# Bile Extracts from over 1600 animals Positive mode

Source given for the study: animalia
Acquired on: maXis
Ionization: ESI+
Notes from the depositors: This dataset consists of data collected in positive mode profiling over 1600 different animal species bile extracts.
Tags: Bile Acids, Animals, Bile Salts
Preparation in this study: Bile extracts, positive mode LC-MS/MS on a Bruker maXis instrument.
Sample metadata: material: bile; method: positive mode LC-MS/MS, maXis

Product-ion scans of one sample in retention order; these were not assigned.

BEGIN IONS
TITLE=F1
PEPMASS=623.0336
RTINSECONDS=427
289.9451 94
331.9555 121
333.9526 82
351.9658 80
393.9663 276
413.9764 213
415.9723 162
455.9845 206
475.9929 276
477.9887 399
540.0064 994
541.0081 144
558.0132 350
623.0328 999
END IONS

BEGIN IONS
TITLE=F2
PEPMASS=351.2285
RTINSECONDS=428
125.0026 163
184.0758 999
185.0785 88
264.2689 515
265.2711 88
END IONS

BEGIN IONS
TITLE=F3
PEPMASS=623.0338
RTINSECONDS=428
289.9425 123
331.9496 79
351.9638 122
393.9702 231
413.9683 155
415.9710 159
455.9865 161
457.9822 84
475.9883 208
477.9880 399
540.0054 999
541.0015 106
558.0164 363
623.0337 965
END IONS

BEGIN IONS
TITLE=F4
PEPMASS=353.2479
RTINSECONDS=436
125.0031 102
184.0751 999
185.0838 49
264.2690 543
265.2690 73
END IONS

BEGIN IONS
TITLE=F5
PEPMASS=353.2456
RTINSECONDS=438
125.0021 95
184.0745 999
185.0789 87
264.2692 473
265.2686 105
END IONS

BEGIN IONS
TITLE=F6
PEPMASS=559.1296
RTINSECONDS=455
184.0752 76
223.0303 41
225.0472 86
226.0493 53
227.0379 60
254.9937 35
286.0164 40
286.9099 36
287.0093 41
299.0552 76
301.0686 50
357.0510 36
398.1783 37
559.1302 999
END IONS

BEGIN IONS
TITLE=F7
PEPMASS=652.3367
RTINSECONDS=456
184.0781 113
198.0638 50
217.0414 68
217.0674 41
242.0935 999
243.0964 228
244.0972 52
313.2732 83
END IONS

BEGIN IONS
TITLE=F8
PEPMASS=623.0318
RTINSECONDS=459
289.9427 103
331.9600 165
351.9579 94
393.9732 291
413.9893 143
415.9730 154
455.9477 80
455.9859 197
475.9998 229
477.9915 364
540.0056 999
541.0056 104
558.0145 362
623.0294 820
END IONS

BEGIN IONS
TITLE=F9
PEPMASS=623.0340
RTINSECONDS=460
287.9529 114
290.9311 102
331.9536 208
351.9614 128
393.9694 323
413.9738 258
415.9746 233
455.9876 340
475.9931 317
477.9877 608
540.0087 999
541.0111 191
558.0128 463
623.0313 987
END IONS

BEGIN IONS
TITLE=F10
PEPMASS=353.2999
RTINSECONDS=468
125.0002 83
184.0750 999
185.0788 46
256.2661 45
264.2700 498
265.2437 42
265.2744 103
END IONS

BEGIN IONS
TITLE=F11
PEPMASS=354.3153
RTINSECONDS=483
97.0999 44
110.0519 46
146.0686 45
184.0746 999
184.8888 51
185.0784 101
264.2371 136
264.2688 429
265.1684 45
265.2476 99
265.2756 70
266.2678 56
END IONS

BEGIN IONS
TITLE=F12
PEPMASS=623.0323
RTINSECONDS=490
329.9611 92
331.9464 91
331.9601 108
373.9713 94
393.9689 186
413.9706 109
415.9730 181
455.9838 174
475.9957 242
477.9934 413
540.0046 999
541.0002 99
558.0245 323
623.0352 801
END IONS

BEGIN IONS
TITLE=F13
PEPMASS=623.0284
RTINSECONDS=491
289.9466 113
331.9550 191
373.9612 101
393.9702 197
413.9749 185
415.9656 180
455.9808 220
475.9984 163
477.9914 427
539.9252 150
540.0050 999
540.9969 143
558.0178 332
623.0325 993
END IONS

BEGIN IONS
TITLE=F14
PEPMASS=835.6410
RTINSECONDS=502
146.9832 359
184.0751 999
649.5307 69
650.5536 72
650.5936 85
652.5891 130
653.5453 104
654.6115 129
655.6293 61
774.5797 55
776.5966 114
777.5790 58
778.5485 79
778.6044 75
END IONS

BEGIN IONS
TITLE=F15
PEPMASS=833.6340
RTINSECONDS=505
146.9824 189
184.0378 68
184.0737 999
649.5222 80
650.5084 64
650.5486 70
650.5842 86
652.6108 121
653.5578 55
653.6064 61
654.6140 66
774.5756 59
776.5938 47
777.6324 48
END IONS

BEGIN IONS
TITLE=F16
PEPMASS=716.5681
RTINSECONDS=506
109.1071 60
184.0748 962
185.0754 59
247.2400 68
252.2649 276
264.2696 999
265.2691 338
272.2632 62
282.2751 99
506.5111 72
507.4999 58
518.4642 93
518.4987 187
536.4812 81
END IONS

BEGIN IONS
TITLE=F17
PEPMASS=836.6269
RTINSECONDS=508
146.9855 294
184.0757 999
185.0777 88
208.0001 77
631.5626 90
652.5954 160
653.5596 92
653.6089 88
654.6006 118
774.5546 75
776.5889 89
777.5483 86
777.5932 71
779.6132 85
END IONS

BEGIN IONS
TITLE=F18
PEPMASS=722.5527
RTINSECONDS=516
184.0391 55
184.0753 799
184.8957 42
185.0807 52
229.1615 35
542.4890 108
543.4937 46
601.3737 42
666.4985 103
722.5468 999
END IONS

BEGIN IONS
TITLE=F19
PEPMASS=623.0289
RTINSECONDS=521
289.9485 108
290.9283 95
331.9527 82
351.9608 105
393.9704 195
413.9777 233
415.9773 201
455.9791 144
475.9934 175
477.9908 343
540.0078 999
541.0085 126
558.0103 283
623.0352 755
END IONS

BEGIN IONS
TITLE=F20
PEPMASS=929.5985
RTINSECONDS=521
164.0142 91
188.0928 157
220.0390 343
250.0360 88
286.0705 155
305.9837 73
326.0622 149
339.2871 297
623.4170 87
623.4545 76
623.5128 103
625.5187 999
626.5236 566
627.5345 142
END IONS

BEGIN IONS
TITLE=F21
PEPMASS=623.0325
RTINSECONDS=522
204.9764 70
287.9482 95
331.9540 134
351.9618 139
393.9677 240
413.9762 145
415.9757 191
455.9921 192
476.0006 292
477.9917 416
540.0034 999
558.0120 278
559.0164 74
623.0361 790
END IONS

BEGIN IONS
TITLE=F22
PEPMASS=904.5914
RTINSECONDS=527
188.0923 117
206.0187 110
220.0388 165
263.2339 68
290.0329 89
305.9792 58
313.2718 124
326.0628 183
599.4991 193
600.4633 84
600.5076 111
601.5135 999
602.5158 448
603.5065 78
END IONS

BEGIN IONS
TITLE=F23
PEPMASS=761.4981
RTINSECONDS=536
120.9658 97
164.0109 236
184.0743 999
185.0762 81
216.9251 72
337.2821 109
597.4861 43
619.4711 207
620.4769 76
623.4980 186
624.5026 73
717.4518 77
718.4442 50
761.4979 57
END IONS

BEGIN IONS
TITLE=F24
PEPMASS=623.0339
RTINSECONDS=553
289.9462 166
331.9492 204
351.9636 172
353.9561 120
393.9687 242
413.9778 148
415.9736 170
455.9721 240
457.9764 133
475.9917 314
477.9834 261
540.0034 999
558.0186 408
623.0275 917
END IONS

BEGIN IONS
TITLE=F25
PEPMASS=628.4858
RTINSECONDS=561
226.9538 85
560.3687 40
560.4005 49
560.4984 999
561.5036 508
562.4968 139
END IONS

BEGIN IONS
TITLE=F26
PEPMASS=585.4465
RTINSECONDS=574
138.9150 43
158.9651 51
177.0188 47
226.9526 85
242.8424 42
244.9846 48
314.9958 75
324.9035 45
333.1403 45
424.1418 42
529.3829 156
585.4475 999
END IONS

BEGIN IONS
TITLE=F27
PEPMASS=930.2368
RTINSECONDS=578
135.0034 91
158.9624 103
188.0950 113
216.9234 89
218.9212 113
226.9574 208
290.0432 91
326.0637 389
341.2973 119
388.8602 79
627.5474 119
628.5430 92
928.6153 74
930.2353 999
END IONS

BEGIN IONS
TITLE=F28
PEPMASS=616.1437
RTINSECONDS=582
167.0520 186
169.0523 165
239.0945 380
240.0919 269
241.1003 192
288.0027 183
300.0549 180
301.0637 246
302.0593 250
303.0566 215
357.0668 418
358.0667 285
359.0658 305
616.1382 999
END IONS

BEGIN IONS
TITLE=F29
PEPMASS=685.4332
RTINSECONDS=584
685.4330 999
END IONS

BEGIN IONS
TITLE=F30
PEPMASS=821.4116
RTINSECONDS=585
156.1956 44
158.1875 46
158.9659 81
226.9497 112
685.2982 46
685.4334 999
686.4394 625
687.4512 53
END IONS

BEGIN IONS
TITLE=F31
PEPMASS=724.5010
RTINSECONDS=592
216.9221 43
226.9570 76
588.5325 373
589.5352 159
685.3149 84
685.4349 999
686.3773 96
686.4413 314
687.4436 95
END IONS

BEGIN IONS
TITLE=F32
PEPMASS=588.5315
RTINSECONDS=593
107.1015 49
135.0089 149
158.9641 68
162.0515 54
189.0562 58
216.9072 61
218.9193 57
247.0600 52
256.9137 96
588.5247 999
END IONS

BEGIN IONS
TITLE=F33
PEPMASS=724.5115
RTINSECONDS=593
135.0040 80
158.9679 87
216.9087 60
226.9517 179
542.5035 49
588.4012 60
588.5265 718
589.5115 131
590.5396 84
685.1798 65
685.2741 52
685.4362 999
686.4441 450
687.4299 84
END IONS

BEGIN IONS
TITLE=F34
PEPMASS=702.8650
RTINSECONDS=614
158.9272 56
158.9676 286
184.0805 56
185.0638 47
199.9975 59
226.9536 999
227.9636 54
268.9399 55
294.9132 73
294.9404 103
362.9205 82
394.0284 49
430.9259 55
452.8752 70
END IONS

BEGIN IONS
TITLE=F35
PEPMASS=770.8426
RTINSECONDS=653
158.9678 329
226.9537 999
245.0820 58
292.9567 53
294.9442 75
296.0096 59
310.8886 46
325.2053 50
362.8778 59
362.9213 119
406.9355 65
430.9109 102
497.9168 46
767.4492 49
END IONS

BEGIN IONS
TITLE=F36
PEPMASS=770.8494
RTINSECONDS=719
107.9718 47
158.9649 216
162.0297 60
226.9508 999
294.8995 79
294.9382 185
362.9180 198
430.9131 98
430.9858 56
435.0008 61
END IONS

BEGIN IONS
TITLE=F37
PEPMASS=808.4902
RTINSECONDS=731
146.9827 336
167.9825 160
184.0766 343
200.9528 258
208.0079 184
226.9541 716
243.9447 146
336.9114 165
373.2053 215
487.2294 149
552.2469 169
750.5785 165
751.5242 130
808.4854 999
END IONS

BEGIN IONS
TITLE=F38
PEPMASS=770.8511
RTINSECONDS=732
158.9664 191
226.9523 999
294.9406 93
362.9246 145
430.9100 92
END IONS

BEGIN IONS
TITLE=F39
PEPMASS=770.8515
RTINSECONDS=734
158.9659 181
226.9524 999
227.9563 52
294.9382 61
362.9247 219
430.9128 115
END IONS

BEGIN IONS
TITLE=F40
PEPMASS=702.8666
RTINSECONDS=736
158.9671 250
184.0748 382
226.9525 999
294.9346 43
362.9282 78
430.9132 61
END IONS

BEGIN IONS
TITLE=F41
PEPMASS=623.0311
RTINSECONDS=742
289.9427 168
291.9396 95
331.9559 198
351.9590 111
393.9665 242
413.9670 153
415.9656 159
455.9884 203
475.9887 191
477.9879 446
540.0046 999
541.0002 91
558.0170 349
623.0338 992
END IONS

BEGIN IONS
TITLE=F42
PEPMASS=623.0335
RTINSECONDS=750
287.9486 68
289.9442 82
331.9541 122
351.9640 76
393.9704 194
413.9767 188
415.9731 148
455.9869 175
475.9951 266
477.9887 374
540.0065 999
541.0071 119
558.0187 361
623.0309 830
END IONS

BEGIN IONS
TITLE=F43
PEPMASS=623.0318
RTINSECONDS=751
289.9446 98
331.9528 136
351.9633 103
393.9698 270
413.9761 160
415.9695 161
455.9840 210
475.9907 261
477.9882 393
478.9803 74
540.0072 999
541.0044 117
558.0211 293
623.0327 799
END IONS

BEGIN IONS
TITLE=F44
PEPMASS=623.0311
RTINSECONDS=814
289.9435 81
331.9540 149
351.9612 111
393.9692 220
413.9775 160
415.9725 164
455.9854 217
457.9850 81
475.9927 241
477.9882 404
540.0055 999
541.0132 116
558.0164 332
623.0327 922
END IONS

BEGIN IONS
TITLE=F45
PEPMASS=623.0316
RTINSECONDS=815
289.9433 96
331.9533 142
351.9597 127
393.9721 240
413.9735 178
415.9734 153
455.9844 190
457.9762 73
475.9938 239
477.9886 429
540.0074 999
541.0120 152
558.0173 367
623.0327 927
END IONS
